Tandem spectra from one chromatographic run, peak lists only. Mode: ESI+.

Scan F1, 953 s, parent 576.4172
102.1161, 999
103.1391, 221
159.0110, 155
159.9991, 43
380.2770, 84
398.4120, 47
500.2730, 66

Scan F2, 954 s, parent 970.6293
104.0600, 325
184.0010, 421
478.3700, 71
496.3900, 999

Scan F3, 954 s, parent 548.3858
74.0950, 703
119.0530, 999
133.0811, 123
184.0540, 153
185.0560, 43
263.0941, 87
363.1641, 103
397.1740, 31
419.2870, 54
530.3331, 32
531.2960, 42

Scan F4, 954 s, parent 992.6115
184.1380, 999
185.0150, 150
459.3690, 67
478.4370, 166
479.4410, 173
496.4920, 717
497.3700, 726
518.3920, 52

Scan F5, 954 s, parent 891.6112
82.9890, 87
109.0690, 120
117.0020, 117
121.0970, 164
135.0181, 99
265.2580, 702
307.3010, 117
339.2490, 999
357.3000, 136
363.1700, 521
399.2891, 154
419.1331, 309
475.1290, 88
734.2730, 91

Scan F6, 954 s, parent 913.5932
84.0790, 155
120.0520, 208
123.0720, 203
196.1180, 167
201.1481, 340
270.2961, 159
385.4130, 139
401.2241, 189
437.9470, 191
439.3130, 999
493.0161, 170
495.3210, 191
561.5950, 170
693.3531, 185

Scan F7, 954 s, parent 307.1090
57.0141, 147
58.0140, 53
251.0950, 314
251.9480, 999

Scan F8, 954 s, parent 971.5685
92.1290, 39
104.1360, 131
183.9950, 185
442.2731, 72
460.9270, 39
478.2310, 999
496.4030, 40
497.1100, 66
497.4810, 167
498.3110, 218
499.2370, 280
506.8141, 40
635.3721, 73
841.3010, 47

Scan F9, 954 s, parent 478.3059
56.9870, 46
125.0640, 176
163.0730, 303
181.0251, 112
184.1420, 86
239.2460, 58
283.2670, 66
309.1870, 54
310.2371, 44
337.4000, 43
364.2711, 39
365.2700, 130
366.2480, 139
419.3361, 999

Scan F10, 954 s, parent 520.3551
86.1090, 83
105.1380, 76
184.0710, 999
460.3350, 79
461.2940, 376
502.3831, 138

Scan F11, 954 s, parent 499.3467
60.0910, 33
105.1360, 586
106.1151, 208
159.0500, 92
184.1180, 999
185.0760, 620
186.0630, 786
187.0941, 190
316.3170, 44
379.2971, 53
479.3690, 33
481.4100, 365

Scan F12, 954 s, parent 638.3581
86.0940, 99
102.0530, 50
184.0540, 999
185.0491, 100
268.0100, 104
363.1350, 60
363.9280, 69
364.2890, 69
426.3040, 115
441.1520, 44
453.4520, 101
497.3881, 780
525.3210, 76
638.3490, 167

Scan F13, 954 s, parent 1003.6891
104.1151, 999
184.0811, 916
426.8300, 240
437.1800, 246
443.1611, 250
479.1951, 245
481.4080, 194
484.1590, 214
497.4041, 446
498.8900, 250
575.0380, 337
837.1890, 278
893.3210, 431
893.6891, 282

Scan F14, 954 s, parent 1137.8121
86.0760, 62
104.0930, 363
184.0820, 999
364.8420, 59
394.9280, 62
419.2480, 57
459.2831, 61
478.5600, 153
496.3111, 297
501.2440, 76
537.1470, 79
552.1110, 61
608.4761, 136
682.3200, 79

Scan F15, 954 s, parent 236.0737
55.9070, 93
56.9510, 790
57.9800, 210
58.9940, 87
77.0130, 155
95.0670, 480
104.0890, 106
105.0280, 87
123.0460, 120
140.8981, 456
178.9730, 225
180.0780, 396
218.1770, 108
219.1390, 999

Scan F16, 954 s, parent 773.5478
86.0510, 191
104.0281, 797
105.0920, 107
148.9660, 160
183.9711, 999
184.9750, 128
225.1191, 105
238.9671, 275
240.1220, 233
299.2131, 102
363.1990, 302
419.2901, 141
496.3420, 138
497.3611, 156

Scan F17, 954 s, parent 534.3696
104.0770, 999
119.0660, 64
120.1311, 50
184.0650, 137
419.2750, 35
475.2931, 469

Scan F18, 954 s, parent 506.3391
56.9900, 170
85.9871, 775
88.0720, 511
102.0861, 798
123.0121, 171
125.0620, 170
135.9440, 169
184.0030, 999
268.0680, 191
363.1430, 486
365.3840, 708
447.1530, 161
475.3490, 166
488.4070, 168

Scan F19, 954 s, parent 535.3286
86.0770, 143
104.0981, 999
105.0711, 253
184.0360, 105
238.8420, 38
239.1771, 41
307.2100, 38
363.1320, 338
364.0431, 44
419.2151, 147
420.2691, 39
475.2390, 132
476.2850, 480
517.3210, 48

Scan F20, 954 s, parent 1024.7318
86.0680, 51
104.1271, 205
184.1241, 999
478.3660, 71
496.4430, 272
529.4130, 114

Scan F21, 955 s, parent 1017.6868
104.1441, 214
184.0540, 999
478.3550, 69
496.4190, 301
522.3931, 113

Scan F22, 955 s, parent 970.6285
171.0390, 161
183.0500, 182
184.1180, 349
292.2411, 216
361.0040, 188
460.4050, 217
478.2141, 563
479.1400, 301
497.1940, 999
498.1050, 408
504.2470, 185
519.6730, 155
566.2231, 176
650.0540, 147

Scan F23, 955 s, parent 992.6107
86.1131, 85
104.1271, 925
105.1340, 270
184.0591, 999
185.0571, 307
186.0780, 180
478.4080, 76
479.4050, 147
480.4450, 140
481.4070, 64
496.3940, 304
497.4010, 582
498.3620, 655
499.3920, 314

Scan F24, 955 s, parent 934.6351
104.0841, 999
105.0670, 238
184.0831, 231
228.1650, 330
307.9620, 98
313.3650, 206
428.3330, 101
459.2280, 373
460.2610, 92
478.5531, 125
518.4120, 379
603.3531, 91
622.4560, 245
726.5930, 94

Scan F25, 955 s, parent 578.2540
86.0841, 215
102.1400, 152
104.1121, 371
159.0201, 51
262.9540, 346
268.0551, 668
283.9901, 214
294.1050, 79
321.9840, 999
323.0340, 42
488.3170, 41
490.2530, 42
507.2180, 136
525.1630, 84

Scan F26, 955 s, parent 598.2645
86.0501, 99
89.1140, 79
104.0360, 250
184.1030, 375
255.0540, 95
255.9361, 73
272.0680, 180
282.0560, 876
313.9810, 409
478.2110, 71
478.5160, 68
493.2490, 116
496.2101, 999
552.3130, 926

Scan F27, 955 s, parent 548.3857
74.0710, 46
119.1551, 999
120.0551, 376
133.0981, 152
134.0591, 45
184.0591, 44
263.1530, 88
264.0790, 68
532.2921, 57

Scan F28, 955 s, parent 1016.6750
86.0601, 123
104.1330, 999
105.0861, 223
184.0560, 489
459.2170, 346
460.2960, 510
461.2730, 454
462.2820, 179
496.3290, 133
497.3741, 96
518.3620, 122
519.2870, 185
520.3990, 303
521.4100, 215

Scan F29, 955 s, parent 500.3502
86.0581, 99
87.0210, 80
104.1320, 999
105.0790, 598
107.1161, 67
158.9640, 111
184.0381, 644
185.0570, 568
186.1241, 839
187.0600, 362
188.0390, 135
306.3250, 69
380.2920, 82
482.4230, 375

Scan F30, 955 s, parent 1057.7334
85.9601, 129
104.0770, 440
184.0330, 999
313.1080, 69
488.4231, 81
489.4550, 82
496.3600, 84
502.5360, 72
511.2981, 121
518.3311, 204
529.4100, 72
534.3670, 73
561.1080, 76
1017.6050, 75

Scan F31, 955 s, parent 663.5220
66.9000, 80
104.0731, 93
107.0870, 67
121.0300, 80
133.0601, 137
133.8940, 106
177.0870, 73
184.1080, 999
267.2810, 91
269.2670, 91
276.2320, 66
456.8771, 84
478.4841, 115
601.7100, 119

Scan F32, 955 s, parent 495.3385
70.9591, 90
104.0581, 664
105.0760, 127
119.0970, 169
133.1110, 125
184.0650, 999
185.0491, 281
364.1581, 78
365.1480, 290
366.0660, 273
366.4230, 107
422.3010, 250
477.2681, 122
478.3600, 78

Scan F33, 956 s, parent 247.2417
66.9510, 350
79.0640, 256
80.9441, 450
82.0000, 269
93.0651, 458
95.0951, 364
107.0631, 390
108.0430, 327
109.0670, 235
121.1260, 999
122.0860, 731
135.0451, 696
136.0390, 783
149.0910, 234

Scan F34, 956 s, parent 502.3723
71.0290, 172
89.0350, 657
104.0741, 616
121.0840, 274
133.0960, 638
165.0710, 364
177.1211, 200
209.0710, 200
247.1940, 260
291.1360, 328
359.1690, 453
361.2321, 159
443.2310, 999
485.3441, 194

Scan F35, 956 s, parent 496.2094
86.0630, 45
86.9900, 98
87.8720, 155
88.9370, 140
99.9030, 36
104.8490, 999
106.1460, 557
125.8370, 40
258.1420, 264
313.3320, 614
419.2531, 54

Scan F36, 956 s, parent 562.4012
86.0951, 47
88.0910, 96
104.1110, 999
119.0950, 122
133.1231, 56
184.0030, 64
267.2300, 251
269.9810, 34
310.2280, 58
313.3061, 48
518.3350, 48
528.4170, 34
546.5220, 41

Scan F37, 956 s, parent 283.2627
55.9401, 41
57.0061, 97
57.9730, 40
69.0790, 45
70.9910, 50
80.9710, 41
84.0260, 56
85.0370, 37
88.0031, 518
89.0380, 228
95.0950, 54
97.0630, 36
142.0710, 981
143.0240, 999

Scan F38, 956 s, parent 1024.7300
104.0930, 219
184.0910, 999
185.0910, 137
478.3590, 41
479.3600, 32
496.3780, 185
497.3841, 169
529.4530, 68
530.4240, 59

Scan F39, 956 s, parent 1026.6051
86.1130, 61
104.1121, 309
105.0930, 57
184.0611, 999
185.0880, 170
186.0360, 65
459.2321, 36
478.4700, 82
479.4631, 52
496.2711, 230
497.3600, 122
498.3010, 53
529.3160, 38
530.3990, 54

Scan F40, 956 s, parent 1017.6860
86.1121, 65
104.0571, 286
105.0860, 43
184.0611, 999
185.0540, 182
186.0850, 55
478.3570, 47
496.3221, 157
497.3340, 141
498.4030, 82
522.4340, 36
523.4020, 53
524.3480, 51

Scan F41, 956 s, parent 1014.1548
104.0370, 836
105.0731, 74
146.9061, 70
313.2990, 68
459.2240, 999
460.2420, 492
518.3240, 485
519.3640, 284

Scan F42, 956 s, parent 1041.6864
86.0701, 105
146.9420, 57
184.1320, 999
459.3760, 76
460.3531, 49
461.4181, 42
478.3661, 121
485.2450, 55
486.2760, 51
496.3550, 484
519.3220, 50
528.3400, 111
545.3130, 41
546.3470, 503

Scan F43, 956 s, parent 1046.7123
86.0590, 153
146.9420, 389
183.9640, 82
346.3521, 188
379.9691, 31
459.2631, 999
461.0190, 30
492.3300, 689
518.3810, 329
518.7300, 38
551.4530, 539
674.2781, 32
1046.7101, 38

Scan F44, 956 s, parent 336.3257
56.9850, 546
67.0331, 392
69.0101, 669
81.1060, 999
89.0820, 742
95.1190, 875
97.0960, 752
109.0730, 767
121.1130, 461
123.0311, 469
135.0540, 388
151.0150, 689
301.2780, 645
319.3460, 860

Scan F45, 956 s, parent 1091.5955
86.1141, 69
104.1370, 669
184.0220, 999
258.0620, 33
478.4030, 228
496.2801, 629
496.7691, 53
498.3900, 31

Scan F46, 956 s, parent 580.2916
86.0920, 56
104.1060, 300
184.0390, 999
478.3541, 72
534.2770, 49

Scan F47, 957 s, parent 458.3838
56.9851, 193
71.0650, 284
85.0840, 188
88.9871, 567
109.1490, 224
121.0601, 504
127.1151, 999
133.0330, 392
165.0820, 433
181.0710, 345
199.0290, 214
203.1570, 620
315.1560, 774
329.2310, 330

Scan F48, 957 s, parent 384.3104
57.0050, 281
58.9421, 165
71.0431, 399
85.0930, 294
89.0950, 369
102.1110, 124
120.9930, 670
132.9740, 213
139.0960, 87
146.9320, 110
149.0921, 80
165.0721, 915
202.0501, 152
227.1190, 999

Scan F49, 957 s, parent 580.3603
86.1070, 63
104.1291, 217
105.1400, 57
184.0910, 999
185.0560, 246
479.2890, 54
521.3920, 61
535.3220, 44

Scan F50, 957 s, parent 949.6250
104.0850, 321
183.8830, 213
184.1960, 148
193.1800, 99
235.2411, 146
313.2930, 140
363.0601, 881
402.3190, 208
419.2801, 416
459.3611, 98
496.3031, 999
735.3930, 116
918.0720, 95
932.8590, 94

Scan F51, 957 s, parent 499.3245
159.1091, 59
184.0930, 999
185.0441, 621
186.0820, 769
187.0681, 200
314.2680, 34
316.3221, 39
379.2740, 34
479.4150, 33
481.3840, 359

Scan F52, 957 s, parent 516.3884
89.0041, 999
99.9821, 787
104.1100, 541
121.1391, 689
133.0370, 741
165.0780, 741
202.0451, 804
221.0390, 629
225.1080, 614
239.1590, 614
306.2280, 684
338.3300, 561
359.1550, 643
499.4090, 724

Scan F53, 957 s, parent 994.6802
104.1200, 892
105.1291, 244
184.0970, 999
185.0320, 302
186.0741, 175
478.4290, 67
479.4240, 135
480.3980, 136
481.3961, 64
496.4320, 287
497.3920, 567
498.3780, 651
499.3661, 291

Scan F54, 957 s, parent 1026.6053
104.0260, 999
184.0280, 734
186.0721, 168
216.0621, 133
216.8251, 179
224.8821, 121
459.1490, 268
478.3350, 126
479.1260, 122
496.4720, 286
497.8031, 156
518.2631, 277
531.3560, 126
716.5231, 165

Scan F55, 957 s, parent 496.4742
86.9980, 254
88.9130, 220
98.9360, 36
100.0530, 51
104.8790, 979
106.1230, 830
182.0360, 42
240.2140, 41
258.1310, 425
283.3271, 34
313.2670, 999
419.2701, 112

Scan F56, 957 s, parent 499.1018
60.0570, 33
104.1171, 999
105.1311, 513
159.1110, 55
184.1610, 897
185.1460, 553
186.0961, 713
187.0161, 183
316.3141, 39
481.3470, 346

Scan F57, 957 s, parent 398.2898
57.0120, 210
70.9911, 457
73.0181, 526
85.0441, 319
89.0031, 81
111.0240, 75
119.0260, 999
120.0900, 610
121.0011, 231
132.9850, 154
135.0210, 79
165.0590, 217
227.1171, 341
255.1091, 94

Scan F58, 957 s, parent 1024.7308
86.0230, 53
104.0850, 340
184.0441, 999
185.0730, 179
186.1071, 76
459.2020, 34
478.3250, 48
480.3080, 33
496.3400, 329
497.3770, 198
498.3221, 71
530.4800, 78

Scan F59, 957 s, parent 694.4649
121.1620, 251
125.0580, 266
133.1161, 69
165.1001, 211
168.9420, 218
184.0450, 503
209.0990, 92
235.1140, 51
247.2221, 172
256.9011, 80
291.2160, 386
439.2180, 758
565.3400, 999
677.6060, 147

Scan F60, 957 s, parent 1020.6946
86.0920, 149
104.1251, 921
124.9311, 34
184.0480, 999
185.0110, 142
186.0520, 84
478.3730, 206
479.2880, 75
496.4500, 198
497.3640, 184
498.2210, 119
552.2861, 50
553.3320, 79
554.2930, 55

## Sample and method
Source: Homo sapiens
MS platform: Orbitrap Eclipse
Study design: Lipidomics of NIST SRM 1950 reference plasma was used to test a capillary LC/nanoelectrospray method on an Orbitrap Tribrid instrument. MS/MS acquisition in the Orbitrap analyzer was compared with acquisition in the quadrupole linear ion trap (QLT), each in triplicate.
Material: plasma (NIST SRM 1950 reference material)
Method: MS/MS in quadrupole linear ion trap
Data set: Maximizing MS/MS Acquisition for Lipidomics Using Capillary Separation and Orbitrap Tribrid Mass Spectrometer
